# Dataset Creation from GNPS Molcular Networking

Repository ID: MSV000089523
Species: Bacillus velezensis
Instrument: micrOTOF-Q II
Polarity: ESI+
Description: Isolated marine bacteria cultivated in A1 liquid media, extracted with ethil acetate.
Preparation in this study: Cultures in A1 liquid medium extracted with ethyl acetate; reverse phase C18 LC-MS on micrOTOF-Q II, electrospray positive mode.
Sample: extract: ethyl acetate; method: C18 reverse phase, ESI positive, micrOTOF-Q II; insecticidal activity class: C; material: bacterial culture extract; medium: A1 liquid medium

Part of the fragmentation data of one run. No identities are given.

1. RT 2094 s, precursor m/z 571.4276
# large [>50%]
309.191, 371.226, 569.365
# medium [10-50%]
283.181, 328.190, 333.188, 341.334, 372.220, 413.276, 441.254

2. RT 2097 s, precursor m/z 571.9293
# large [>50%]
102.119, 117.091, 327.203, 341.344, 342.349, 353.211, 371.222, 413.262, 455.321, 569.429

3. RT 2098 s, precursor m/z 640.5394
# large [>50%]
640.535
# medium [10-50%]
301.269
# small [<10%]
97.093, 133.082, 302.280, 319.291, 359.309, 377.322, 623.497, 624.507

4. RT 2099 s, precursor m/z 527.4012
# large [>50%]
102.122, 130.156, 133.081, 327.198, 341.335, 375.208, 525.319, 525.456
# medium [10-50%]
101.068, 481.286

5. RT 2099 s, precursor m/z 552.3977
# large [>50%]
550.622
# medium [10-50%]
298.340
# small [<10%]
111.116, 285.277, 296.335, 535.465

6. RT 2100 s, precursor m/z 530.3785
# large [>50%]
525.281
# medium [10-50%]
105.001, 133.087, 283.168, 314.758, 325.163, 327.192, 419.217, 471.336, 528.440

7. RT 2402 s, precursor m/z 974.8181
# large [>50%]
430.910
# medium [10-50%]
431.917, 432.918
# small [<10%]
158.975, 566.894, 702.863, 703.878, 838.818

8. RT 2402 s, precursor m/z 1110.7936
# large [>50%]
430.913
# medium [10-50%]
566.887, 702.858, 838.838
# small [<10%]
158.966, 294.942, 431.915, 567.891, 839.837, 974.818

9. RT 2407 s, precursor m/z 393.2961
# large [>50%]
121.029, 149.026, 302.136, 391.319
# medium [10-50%]
261.185, 274.047, 301.136, 314.294, 353.119, 372.208

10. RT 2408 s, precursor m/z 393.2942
# large [>50%]
393.294
# medium [10-50%]
93.029, 120.981, 146.032, 149.025, 284.037, 305.032, 338.252, 357.226
# small [<10%]
246.978

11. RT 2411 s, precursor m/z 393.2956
# large [>50%]
393.295
# medium [10-50%]
121.023
# small [<10%]
95.076, 149.015, 261.161, 293.031, 317.188, 355.263, 377.336, 391.045

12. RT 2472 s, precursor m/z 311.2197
# large [>50%]
130.042, 148.075, 160.921, 262.176, 279.112, 281.242, 293.176, 295.284
# medium [10-50%]
125.121, 309.208

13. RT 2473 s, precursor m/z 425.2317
# large [>50%]
425.235
# medium [10-50%]
105.064, 353.240, 355.265, 373.274, 374.269, 423.286
# small [<10%]
114.096, 285.004, 366.189
